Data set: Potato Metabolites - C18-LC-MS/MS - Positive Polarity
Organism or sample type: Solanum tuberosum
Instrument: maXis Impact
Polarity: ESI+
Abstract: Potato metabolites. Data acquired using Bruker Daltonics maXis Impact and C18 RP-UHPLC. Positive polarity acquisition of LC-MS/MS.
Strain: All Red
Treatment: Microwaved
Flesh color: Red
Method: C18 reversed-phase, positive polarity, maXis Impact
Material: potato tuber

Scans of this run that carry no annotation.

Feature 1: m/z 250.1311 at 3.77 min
m/z: 163.0392 i: 100; m/z: 135.0440 i: 54; m/z: 145.0299 i: 30; m/z: 164.0431 i: 24; m/z: 110.0740 i: 22; m/z: 117.0320 i: 21; m/z: 84.0828 i: 21; m/z: 129.1028 i: 14;
m/z: 221.0574 i: 14; m/z: 233.0585 i: 14; m/z: 234.1230 i: 13; m/z: 148.0334 i: 11; m/z: 146.0296 i: 11; m/z: 98.0656 i: 10

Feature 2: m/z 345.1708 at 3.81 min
m/z: 110.0718 i: 100; m/z: 221.1050 i: 28; m/z: 176.0829 i: 21; m/z: 136.0757 i: 21; m/z: 201.1057 i: 20; m/z: 274.1292 i: 20; m/z: 249.0983 i: 19; m/z: 127.0856 i: 17;
m/z: 267.1070 i: 14; m/z: 194.0967 i: 12; m/z: 111.0735 i: 12; m/z: 156.0777 i: 11; m/z: 195.0880 i: 11; m/z: 207.1234 i: 10

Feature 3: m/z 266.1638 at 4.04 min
m/z: 123.0452 i: 100; m/z: 222.1122 i: 24; m/z: 112.1129 i: 19; m/z: 124.0477 i: 8; m/z: 165.0547 i: 8; m/z: 84.0822 i: 5; m/z: 129.1389 i: 4

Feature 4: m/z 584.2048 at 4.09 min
m/z: 287.0911 i: 100; m/z: 288.0934 i: 40; m/z: 151.0400 i: 18; m/z: 181.0474 i: 9; m/z: 139.0411 i: 9; m/z: 136.0766 i: 8; m/z: 107.0486 i: 8; m/z: 325.1007 i: 6;
m/z: 149.0593 i: 6; m/z: 269.0780 i: 6; m/z: 193.0454 i: 6; m/z: 289.0952 i: 6; m/z: 271.0584 i: 5; m/z: 147.0449 i: 4

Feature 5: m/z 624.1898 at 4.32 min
m/z: 622.0273 i: 100; m/z: 177.0541 i: 18; m/z: 540.0038 i: 16; m/z: 477.9871 i: 7; m/z: 558.0142 i: 5; m/z: 145.0280 i: 4; m/z: 475.9898 i: 4; m/z: 393.9695 i: 4

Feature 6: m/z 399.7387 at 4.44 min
m/z: 129.1019 i: 100; m/z: 185.1627 i: 44; m/z: 229.1508 i: 39; m/z: 226.1177 i: 39; m/z: 120.0806 i: 38; m/z: 86.0984 i: 35; m/z: 222.1109 i: 31; m/z: 110.0700 i: 30;
m/z: 196.0626 i: 27; m/z: 226.1485 i: 27; m/z: 309.1458 i: 26; m/z: 244.1291 i: 26; m/z: 313.1429 i: 25; m/z: 186.1227 i: 23

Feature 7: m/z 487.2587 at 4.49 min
m/z: 173.1284 i: 100; m/z: 156.0771 i: 59; m/z: 136.0761 i: 35; m/z: 201.1215 i: 31; m/z: 200.1027 i: 24; m/z: 110.0722 i: 22; m/z: 128.1059 i: 18; m/z: 269.1599 i: 18;
m/z: 292.1271 i: 16; m/z: 174.1320 i: 13; m/z: 271.1392 i: 12; m/z: 363.1658 i: 11; m/z: 207.1141 i: 10; m/z: 129.1023 i: 9

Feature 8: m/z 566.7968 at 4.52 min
m/z: 157.1336 i: 100; m/z: 172.0721 i: 41; m/z: 120.0800 i: 32; m/z: 300.1628 i: 28; m/z: 185.1298 i: 26; m/z: 127.0495 i: 23; m/z: 215.1177 i: 22; m/z: 129.1017 i: 19;
m/z: 362.1779 i: 19; m/z: 198.0858 i: 19; m/z: 328.1555 i: 19; m/z: 243.1068 i: 18; m/z: 229.0902 i: 18; m/z: 564.3444 i: 18

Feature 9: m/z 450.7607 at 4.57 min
m/z: 243.0651 i: 100; m/z: 215.0701 i: 40; m/z: 271.0598 i: 39; m/z: 149.0231 i: 20; m/z: 244.0679 i: 16; m/z: 272.0623 i: 7; m/z: 183.1126 i: 6; m/z: 216.0729 i: 6

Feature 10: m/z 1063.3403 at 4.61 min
m/z: 301.0698 i: 100; m/z: 283.0585 i: 70; m/z: 737.2059 i: 34; m/z: 899.2575 i: 29; m/z: 293.1010 i: 21; m/z: 302.0734 i: 21; m/z: 738.2080 i: 15; m/z: 900.2614 i: 14;
m/z: 284.0624 i: 13; m/z: 445.1086 i: 12; m/z: 147.0438 i: 12; m/z: 289.0701 i: 11; m/z: 121.0276 i: 8; m/z: 151.0379 i: 7

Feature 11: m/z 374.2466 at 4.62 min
m/z: 259.1544 i: 100; m/z: 129.1016 i: 50; m/z: 347.2173 i: 40; m/z: 276.1802 i: 39; m/z: 217.1326 i: 34; m/z: 112.0870 i: 25; m/z: 120.0802 i: 23; m/z: 260.1574 i: 21;
m/z: 157.1074 i: 19; m/z: 304.1749 i: 19; m/z: 287.1487 i: 16; m/z: 294.7014 i: 16; m/z: 84.0823 i: 14; m/z: 244.1442 i: 12

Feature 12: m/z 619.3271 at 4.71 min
m/z: 446.7345 i: 100; m/z: 346.7119 i: 56; m/z: 447.2365 i: 56; m/z: 425.2129 i: 54; m/z: 110.0714 i: 53; m/z: 540.0066 i: 50; m/z: 470.2697 i: 44; m/z: 262.1502 i: 31;
m/z: 360.7089 i: 28; m/z: 347.2132 i: 26; m/z: 489.2798 i: 25; m/z: 583.3538 i: 23; m/z: 555.3607 i: 22; m/z: 503.2775 i: 22

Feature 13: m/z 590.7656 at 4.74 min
m/z: 110.0722 i: 100; m/z: 129.1017 i: 66; m/z: 86.0974 i: 53; m/z: 590.7666 i: 50; m/z: 534.2295 i: 42; m/z: 200.1382 i: 40; m/z: 582.2460 i: 35; m/z: 576.7604 i: 33;
m/z: 183.1115 i: 31; m/z: 532.2618 i: 27; m/z: 225.1050 i: 27; m/z: 435.2321 i: 26; m/z: 147.0433 i: 24; m/z: 171.1141 i: 23

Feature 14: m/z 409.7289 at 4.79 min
m/z: 136.0752 i: 100; m/z: 110.0722 i: 60; m/z: 222.1106 i: 44; m/z: 120.0806 i: 39; m/z: 254.1580 i: 39; m/z: 237.1320 i: 34; m/z: 185.1024 i: 31; m/z: 181.0946 i: 23;
m/z: 129.1005 i: 23; m/z: 273.0851 i: 22; m/z: 175.1216 i: 22; m/z: 147.0422 i: 21; m/z: 113.0682 i: 21; m/z: 186.1221 i: 20

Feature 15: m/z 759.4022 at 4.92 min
m/z: 759.3984 i: 100; m/z: 287.0533 i: 81; m/z: 129.1020 i: 77; m/z: 227.1010 i: 38; m/z: 246.1426 i: 32; m/z: 358.1720 i: 28; m/z: 147.0785 i: 26; m/z: 271.0588 i: 25;
m/z: 326.1692 i: 24; m/z: 200.1394 i: 22; m/z: 686.8689 i: 19; m/z: 183.1463 i: 19; m/z: 120.0816 i: 19; m/z: 683.3359 i: 18

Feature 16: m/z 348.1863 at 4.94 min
m/z: 123.0444 i: 100; m/z: 222.1121 i: 81; m/z: 293.1862 i: 21; m/z: 165.0546 i: 18; m/z: 223.1142 i: 12; m/z: 124.0472 i: 8; m/z: 112.1128 i: 7; m/z: 294.1904 i: 7;
m/z: 120.0807 i: 4; m/z: 137.0592 i: 4

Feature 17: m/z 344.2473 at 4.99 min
m/z: 185.1617 i: 100; m/z: 86.0963 i: 42; m/z: 231.1656 i: 22; m/z: 213.1541 i: 16; m/z: 132.0994 i: 12; m/z: 186.1641 i: 12; m/z: 222.1049 i: 10; m/z: 123.0413 i: 9;
m/z: 163.0360 i: 5; m/z: 293.1813 i: 5; m/z: 87.0981 i: 4

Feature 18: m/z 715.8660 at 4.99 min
m/z: 157.1302 i: 100; m/z: 172.0679 i: 44; m/z: 243.1040 i: 40; m/z: 185.1247 i: 37; m/z: 356.1845 i: 31; m/z: 314.1389 i: 25; m/z: 86.0966 i: 21; m/z: 677.3589 i: 20;
m/z: 299.1633 i: 19; m/z: 215.1091 i: 17; m/z: 399.2231 i: 16; m/z: 715.8662 i: 16; m/z: 129.0632 i: 15; m/z: 313.1427 i: 15

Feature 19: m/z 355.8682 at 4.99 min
m/z: 129.0992 i: 100; m/z: 136.0735 i: 40; m/z: 84.0811 i: 25; m/z: 186.1197 i: 21; m/z: 113.0692 i: 20; m/z: 91.0526 i: 13; m/z: 139.0832 i: 12; m/z: 130.1026 i: 11;
m/z: 224.1714 i: 11; m/z: 226.1138 i: 11; m/z: 163.0347 i: 10; m/z: 198.1214 i: 10; m/z: 271.1323 i: 10; m/z: 208.1031 i: 9

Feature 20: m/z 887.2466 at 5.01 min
m/z: 271.0567 i: 100; m/z: 725.1948 i: 20; m/z: 272.0588 i: 19; m/z: 433.1048 i: 15; m/z: 887.2456 i: 10; m/z: 726.1970 i: 6

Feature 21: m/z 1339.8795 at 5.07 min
m/z: 271.0566 i: 100; m/z: 887.2482 i: 49; m/z: 725.1971 i: 37; m/z: 433.1061 i: 30; m/z: 888.2542 i: 27; m/z: 272.0600 i: 17; m/z: 726.2014 i: 16; m/z: 293.0977 i: 9;
m/z: 889.2556 i: 7; m/z: 147.0414 i: 7; m/z: 434.1112 i: 7; m/z: 727.1985 i: 5

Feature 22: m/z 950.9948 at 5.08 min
m/z: 301.0671 i: 100; m/z: 271.0566 i: 82; m/z: 950.9938 i: 53; m/z: 755.2087 i: 35; m/z: 470.2187 i: 30; m/z: 286.1337 i: 25; m/z: 917.2612 i: 23; m/z: 177.0520 i: 22;
m/z: 463.1140 i: 21; m/z: 302.0703 i: 18; m/z: 452.2057 i: 15; m/z: 387.1797 i: 15; m/z: 433.1076 i: 14; m/z: 756.2103 i: 13

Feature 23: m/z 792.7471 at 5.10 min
m/z: 792.7491 i: 100; m/z: 738.3857 i: 18; m/z: 301.0698 i: 15; m/z: 129.1038 i: 14; m/z: 271.0606 i: 14; m/z: 120.0808 i: 13; m/z: 786.7456 i: 13; m/z: 230.1103 i: 12;
m/z: 450.2664 i: 11; m/z: 110.0706 i: 11; m/z: 486.2538 i: 10; m/z: 787.0840 i: 10; m/z: 732.3825 i: 9; m/z: 739.3987 i: 9

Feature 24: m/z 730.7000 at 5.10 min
m/z: 249.1248 i: 100; m/z: 129.1015 i: 56; m/z: 271.0585 i: 44; m/z: 186.0860 i: 44; m/z: 231.1123 i: 35; m/z: 277.1189 i: 34; m/z: 430.2779 i: 30; m/z: 120.0809 i: 28;
m/z: 159.0837 i: 27; m/z: 258.1002 i: 27; m/z: 371.1911 i: 26; m/z: 272.0692 i: 26; m/z: 545.3007 i: 24; m/z: 197.1295 i: 24

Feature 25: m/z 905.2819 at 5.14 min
m/z: 289.0738 i: 100; m/z: 147.0460 i: 74; m/z: 293.1048 i: 62; m/z: 271.0628 i: 48; m/z: 121.0305 i: 42; m/z: 290.0766 i: 14; m/z: 433.1170 i: 9; m/z: 294.1077 i: 8;
m/z: 272.0656 i: 7; m/z: 148.0490 i: 7; m/z: 313.0737 i: 6; m/z: 725.2145 i: 6; m/z: 213.0925 i: 5

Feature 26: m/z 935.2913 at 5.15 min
m/z: 319.0846 i: 100; m/z: 147.0456 i: 73; m/z: 293.1036 i: 68; m/z: 151.0407 i: 51; m/z: 289.0730 i: 36; m/z: 301.0727 i: 34; m/z: 320.0859 i: 19; m/z: 271.0629 i: 18;
m/z: 294.1083 i: 13; m/z: 121.0294 i: 10; m/z: 302.0802 i: 9; m/z: 463.1304 i: 9; m/z: 193.0530 i: 9; m/z: 290.0755 i: 9

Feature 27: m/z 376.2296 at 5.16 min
m/z: 185.1665 i: 100; m/z: 86.0985 i: 63; m/z: 120.0832 i: 52; m/z: 166.0879 i: 34; m/z: 213.1606 i: 23; m/z: 217.1327 i: 18; m/z: 265.1581 i: 15; m/z: 172.1174 i: 13;
m/z: 279.1730 i: 9; m/z: 84.0845 i: 8; m/z: 186.1687 i: 8; m/z: 104.0542 i: 8; m/z: 169.1357 i: 7; m/z: 149.0581 i: 7

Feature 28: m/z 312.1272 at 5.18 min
m/z: 145.0309 i: 100; m/z: 177.0567 i: 99; m/z: 117.0354 i: 36; m/z: 149.0617 i: 23; m/z: 146.0337 i: 13; m/z: 178.0597 i: 12; m/z: 89.0417 i: 8; m/z: 134.0366 i: 4;
m/z: 118.0365 i: 4

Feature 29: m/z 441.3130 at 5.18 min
m/z: 185.1671 i: 100; m/z: 213.1618 i: 53; m/z: 116.0726 i: 38; m/z: 229.1570 i: 27; m/z: 86.0993 i: 18; m/z: 186.1705 i: 12; m/z: 214.1657 i: 5

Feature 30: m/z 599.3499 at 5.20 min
m/z: 187.1086 i: 100; m/z: 173.1308 i: 56; m/z: 129.1028 i: 16; m/z: 287.1007 i: 15; m/z: 188.1109 i: 14; m/z: 201.1251 i: 13; m/z: 241.1921 i: 8; m/z: 356.1255 i: 8;
m/z: 585.3056 i: 8; m/z: 470.2766 i: 7; m/z: 299.2108 i: 7; m/z: 197.1665 i: 7; m/z: 354.1814 i: 7; m/z: 412.2984 i: 6
